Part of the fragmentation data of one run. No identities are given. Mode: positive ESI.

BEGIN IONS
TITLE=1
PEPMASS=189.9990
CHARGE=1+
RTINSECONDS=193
111.0136 100
127.0083 69
167.0036 8
189.9987 26
END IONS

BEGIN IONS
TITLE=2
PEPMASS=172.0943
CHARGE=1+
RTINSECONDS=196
84.9603 3
89.9401 12
92.0107 6
94.0322 16
107.9503 12
108.9675 4
122.0191 15
125.9607 10
130.9662 19
148.9770 52
150.0139 19
172.0940 100
END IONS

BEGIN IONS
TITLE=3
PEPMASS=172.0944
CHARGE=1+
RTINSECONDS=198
72.9372 3
77.8794 3
89.9402 14
90.0746 2
92.0103 3
94.0322 15
102.1336 3
103.1155 2
107.9504 10
122.0192 8
122.1603 3
125.9608 9
128.1550 3
128.9506 3
130.9660 20
148.9768 40
150.0141 16
172.0941 100
END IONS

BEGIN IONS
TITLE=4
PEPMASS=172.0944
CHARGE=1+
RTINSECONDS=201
71.9298 5
80.9107 3
84.9603 4
89.9402 11
92.0103 3
94.0322 19
107.9504 11
122.0190 10
125.9609 4
128.9505 5
130.9660 16
132.0033 4
148.9768 51
150.0140 24
151.8690 3
172.0940 100
END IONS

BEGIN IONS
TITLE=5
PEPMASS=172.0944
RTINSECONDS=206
71.0115 2
72.9374 5
84.9599 4
89.9401 12
94.0324 16
98.9214 4
107.9503 8
122.0188 10
125.9610 7
130.9662 14
145.8109 3
148.0418 3
148.9767 52
150.0141 26
172.0941 100
END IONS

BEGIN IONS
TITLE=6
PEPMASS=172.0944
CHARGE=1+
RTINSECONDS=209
84.9600 3
89.9400 12
94.0325 17
107.9504 12
122.0188 7
130.9666 18
146.0217 3
148.9768 46
150.0141 19
172.0941 100
END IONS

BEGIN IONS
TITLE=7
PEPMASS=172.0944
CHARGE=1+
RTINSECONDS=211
71.9296 3
84.9600 3
89.9399 10
94.0324 15
107.9503 8
122.0191 11
125.9611 5
130.9662 13
148.9768 35
150.0139 17
172.0941 100
END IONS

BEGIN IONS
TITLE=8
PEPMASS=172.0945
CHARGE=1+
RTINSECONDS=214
89.9402 11
94.0323 12
107.9504 11
122.0192 7
122.1170 3
125.9606 7
130.9660 18
148.9766 39
150.0139 17
156.0446 3
158.1059 3
167.9743 3
172.0941 100
END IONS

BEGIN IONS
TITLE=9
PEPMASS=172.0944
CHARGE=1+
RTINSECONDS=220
89.9402 9
94.0323 13
107.9506 11
122.0193 17
122.0272 3
124.8772 4
125.9606 6
128.9507 4
130.9667 16
148.9770 35
149.9404 3
150.0137 22
172.0942 100
END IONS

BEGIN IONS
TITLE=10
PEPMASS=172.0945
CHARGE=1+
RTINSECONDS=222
89.9400 9
94.0323 16
107.9503 7
122.0192 8
125.9607 9
128.9506 3
130.9664 12
135.0794 3
148.9770 36
150.0141 18
172.0941 100
END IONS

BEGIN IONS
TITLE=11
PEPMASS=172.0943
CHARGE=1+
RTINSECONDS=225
52.9583 2
71.9295 3
84.9600 4
88.9528 3
89.9403 7
94.0321 16
99.0032 4
99.9627 3
107.9501 5
122.0190 5
125.9605 5
130.9661 13
148.9768 37
150.0141 16
150.9120 3
172.0940 100
END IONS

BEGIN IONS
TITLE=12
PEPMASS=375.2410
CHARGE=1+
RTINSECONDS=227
72.0814 98
73.0847 56
74.0880 7
130.0737 3
375.2417 100
END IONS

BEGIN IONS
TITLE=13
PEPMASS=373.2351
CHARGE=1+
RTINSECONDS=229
70.0657 4
72.0813 100
73.0846 17
373.2353 49
END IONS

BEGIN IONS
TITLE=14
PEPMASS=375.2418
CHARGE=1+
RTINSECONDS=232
72.0814 75
73.0846 37
84.0197 5
122.8406 6
184.9574 6
267.8105 6
277.0677 7
297.3688 6
375.2415 100
END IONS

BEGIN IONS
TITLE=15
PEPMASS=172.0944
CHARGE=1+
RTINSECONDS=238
84.9604 3
89.9401 14
92.0107 3
94.0324 20
94.0372 3
107.9504 7
122.0191 7
125.9608 6
130.9663 14
146.9617 4
148.9769 35
150.0140 19
172.0941 100
END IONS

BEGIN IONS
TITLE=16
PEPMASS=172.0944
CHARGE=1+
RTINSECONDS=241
57.9449 3
58.9845 3
84.9599 4
89.9401 13
94.0323 22
107.9504 8
122.0190 11
125.9607 4
130.9663 14
148.9769 45
150.0139 30
172.0942 100
END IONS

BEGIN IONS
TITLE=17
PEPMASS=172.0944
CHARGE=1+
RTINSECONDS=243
76.9175 3
84.9604 4
89.9401 9
94.0323 22
107.9502 4
122.0190 13
128.0312 4
130.9663 8
148.9768 27
150.0139 20
172.0941 100
END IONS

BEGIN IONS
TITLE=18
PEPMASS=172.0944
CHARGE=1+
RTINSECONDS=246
84.9603 3
86.0141 2
89.9400 8
94.0325 16
107.9505 6
110.0542 2
122.0191 9
125.9611 5
130.8257 3
130.9660 10
132.0028 3
133.9343 3
148.9768 19
150.0141 18
172.0941 100
END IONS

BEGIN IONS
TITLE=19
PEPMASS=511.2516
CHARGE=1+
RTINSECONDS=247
67.0027 6
118.0817 5
189.0221 5
217.1573 12
236.9077 6
245.1532 17
277.1796 20
305.1731 13
315.1543 6
451.2277 11
456.2390 6
457.2317 6
511.2495 100
END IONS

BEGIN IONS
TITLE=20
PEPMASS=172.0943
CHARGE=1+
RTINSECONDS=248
67.9550 3
78.9278 3
89.9402 10
92.0035 6
94.0323 20
107.9506 3
122.0187 9
125.9609 7
130.9663 10
148.9766 26
150.0142 21
172.0941 100
END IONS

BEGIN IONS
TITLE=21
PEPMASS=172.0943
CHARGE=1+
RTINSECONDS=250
56.9332 2
59.9424 2
89.9400 4
94.0322 15
107.9501 3
122.0189 9
125.9611 6
130.9663 7
132.0035 3
148.9768 25
150.0141 15
172.0941 100
END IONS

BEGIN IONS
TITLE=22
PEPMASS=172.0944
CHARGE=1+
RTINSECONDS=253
89.9401 7
94.0322 15
96.0906 3
107.9504 3
122.0187 6
125.9603 3
130.9662 10
132.0034 5
148.9766 23
150.0141 16
172.0941 100
END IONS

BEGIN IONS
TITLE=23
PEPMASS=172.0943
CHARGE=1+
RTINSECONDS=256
63.9731 3
75.9070 3
84.9600 4
89.9398 6
94.0320 19
107.9503 5
122.0190 11
125.9606 4
128.9506 4
130.9662 7
148.9767 18
150.0139 22
172.0940 100
END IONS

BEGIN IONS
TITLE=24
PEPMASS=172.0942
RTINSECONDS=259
58.0001 2
66.8807 3
71.9356 3
88.9596 3
89.9399 4
94.0322 15
95.1031 3
122.0194 14
123.9466 3
128.9512 3
130.9662 7
148.9767 20
149.9397 4
150.0145 18
172.0939 100
END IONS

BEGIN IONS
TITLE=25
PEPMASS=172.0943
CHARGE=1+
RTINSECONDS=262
71.9482 2
76.9391 2
84.9604 2
89.9400 4
94.0321 14
122.0190 7
125.9612 2
128.9517 2
130.9661 6
148.9768 14
150.0137 11
172.0940 100
END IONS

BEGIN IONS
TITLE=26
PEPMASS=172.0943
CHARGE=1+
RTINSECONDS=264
89.9400 5
94.0321 11
107.9503 3
122.0189 9
125.9615 3
130.9664 4
146.9605 3
148.9770 14
148.9872 3
150.0141 20
162.1027 2
172.0940 100
END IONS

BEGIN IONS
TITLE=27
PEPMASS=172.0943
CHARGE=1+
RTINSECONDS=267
84.9597 3
89.9399 4
94.0323 16
112.0870 3
122.0188 8
124.0355 3
128.9499 3
130.9661 6
139.8790 3
146.9612 4
148.9767 16
150.0141 18
172.0939 100
END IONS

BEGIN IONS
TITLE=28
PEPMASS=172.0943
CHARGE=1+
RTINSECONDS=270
63.0727 3
76.9622 3
84.9603 4
89.9399 9
94.0322 19
122.0191 12
130.9659 6
148.9766 17
150.0143 21
172.0939 100
END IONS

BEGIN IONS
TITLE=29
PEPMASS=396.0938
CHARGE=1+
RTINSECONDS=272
60.9541 6
106.8579 6
108.0441 6
129.0690 8
156.0803 26
168.0805 11
169.0872 19
184.0753 100
349.0915 8
396.0909 22
END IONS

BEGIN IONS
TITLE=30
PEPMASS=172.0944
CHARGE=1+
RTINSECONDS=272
55.9350 2
94.0324 12
107.9503 5
122.0191 10
130.9663 5
148.9765 15
150.0137 18
172.0942 100
END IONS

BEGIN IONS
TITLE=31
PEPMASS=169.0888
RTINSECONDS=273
65.9867 2
86.9560 4
86.9640 2
159.0062 21
169.0882 100
END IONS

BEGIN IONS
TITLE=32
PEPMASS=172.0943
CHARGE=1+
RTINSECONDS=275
71.9300 2
94.0323 11
107.9497 2
122.0191 6
130.9658 4
146.9610 2
148.9766 11
150.0137 11
159.1877 2
172.0941 100
END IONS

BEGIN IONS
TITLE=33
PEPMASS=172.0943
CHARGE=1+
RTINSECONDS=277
61.0510 3
81.8781 2
89.9404 3
92.0046 3
94.0268 2
94.0322 11
95.0200 2
122.0187 8
130.9660 5
146.9608 3
148.9767 11
150.0139 13
172.0940 100
END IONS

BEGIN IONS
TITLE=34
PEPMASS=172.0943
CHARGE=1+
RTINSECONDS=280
54.0585 2
94.0320 15
107.9502 3
122.0189 7
128.9501 3
130.9659 4
148.9769 11
150.0138 13
172.0940 100
END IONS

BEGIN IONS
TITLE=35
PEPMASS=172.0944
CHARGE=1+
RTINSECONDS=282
53.0743 2
53.9633 3
71.9298 3
72.0818 3
89.9401 7
94.0323 13
101.0371 3
108.8554 3
122.0190 12
130.9661 6
148.9768 14
150.0137 23
172.0940 100
END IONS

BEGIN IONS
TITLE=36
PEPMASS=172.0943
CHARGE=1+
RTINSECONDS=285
89.9402 4
92.0104 4
94.0323 14
122.0191 6
125.9466 3
130.9664 2
148.9768 12
150.0140 12
172.0940 100
END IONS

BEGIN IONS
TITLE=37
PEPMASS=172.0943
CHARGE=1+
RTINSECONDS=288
55.9351 2
89.9400 3
94.0321 12
120.9475 3
122.0194 6
130.9658 3
148.9767 11
150.0137 16
172.0940 100
END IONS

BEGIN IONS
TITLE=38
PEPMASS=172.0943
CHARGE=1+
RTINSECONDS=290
77.0626 3
89.9399 5
90.0741 3
94.0319 18
122.0186 11
148.9765 10
150.0138 18
172.0939 100
END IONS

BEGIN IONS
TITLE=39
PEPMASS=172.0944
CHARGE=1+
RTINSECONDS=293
57.0444 3
59.9073 3
79.1042 3
92.0045 6
94.0323 15
122.0192 7
128.9510 4
130.9665 4
148.9765 10
150.0139 19
172.0943 100
END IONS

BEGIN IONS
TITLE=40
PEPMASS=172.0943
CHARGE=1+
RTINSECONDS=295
53.0474 3
94.0324 14
122.0189 8
130.9663 3
148.9765 9
150.0142 13
172.0940 100
END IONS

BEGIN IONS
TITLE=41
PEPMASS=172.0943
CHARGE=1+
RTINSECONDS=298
84.0215 3
85.8979 2
94.0324 16
122.0189 5
148.9767 7
150.0137 12
151.8696 3
172.0940 100
END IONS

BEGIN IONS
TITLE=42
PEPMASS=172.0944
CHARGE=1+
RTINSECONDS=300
89.9393 2
94.0320 10
122.0188 6
128.9497 4
130.9655 3
148.9767 6
150.0138 11
168.9032 3
172.0938 100
END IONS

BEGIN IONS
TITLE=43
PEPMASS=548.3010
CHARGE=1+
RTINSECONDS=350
119.0854 100
133.0646 18
160.8892 5
531.2728 14
END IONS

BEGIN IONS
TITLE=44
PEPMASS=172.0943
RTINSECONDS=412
59.0608 5
94.0323 11
100.0504 4
113.1074 8
114.1103 6
126.1025 14
136.9545 4
143.0788 4
172.0941 100
END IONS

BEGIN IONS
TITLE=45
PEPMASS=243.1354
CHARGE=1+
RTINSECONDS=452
95.0605 7
120.0555 10
161.0820 100
166.8960 8
179.0925 23
202.1087 86
220.1193 33
243.1360 17
END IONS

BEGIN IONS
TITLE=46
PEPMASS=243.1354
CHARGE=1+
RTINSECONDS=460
120.0553 13
161.0819 94
179.0921 15
202.1083 100
220.1189 37
232.7641 5
243.1355 16
END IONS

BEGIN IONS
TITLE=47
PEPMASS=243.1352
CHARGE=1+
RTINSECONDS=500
70.9810 5
80.0762 5
110.0723 6
120.0561 7
122.0710 6
145.8989 6
161.0823 100
179.0921 11
191.8113 5
202.1089 89
220.1194 35
243.1355 10
END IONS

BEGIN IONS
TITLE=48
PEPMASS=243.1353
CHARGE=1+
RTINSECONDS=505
90.9769 41
106.9506 14
107.9669 100
114.9561 6
132.9670 5
202.1081 5
243.1347 3
END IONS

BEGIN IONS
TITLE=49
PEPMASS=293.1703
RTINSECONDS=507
57.9353 11
59.9307 7
84.9599 32
85.0761 9
133.8603 7
158.9272 17
169.8813 17
176.9376 8
180.8730 7
184.8683 5
186.8846 10
186.9223 8
189.1236 13
202.8783 8
204.8942 15
204.9334 10
214.9168 7
220.8892 5
222.9432 5
228.8782 4
228.9219 4
230.8735 51
232.9272 35
250.9382 23
269.9933 15
270.8680 20
288.8790 33
293.1698 100
END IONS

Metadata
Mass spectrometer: LTQ Orbitrap
Preparation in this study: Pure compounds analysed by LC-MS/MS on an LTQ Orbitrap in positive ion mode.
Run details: run type: standard; method: LTQ Orbitrap, positive mode; material: pure plant-isolated natural compound
Project: MSMS-Chooser-[PF078-Stds-01]
Keywords: Natural produtcs, Plant isolated compounds, Pure compounds
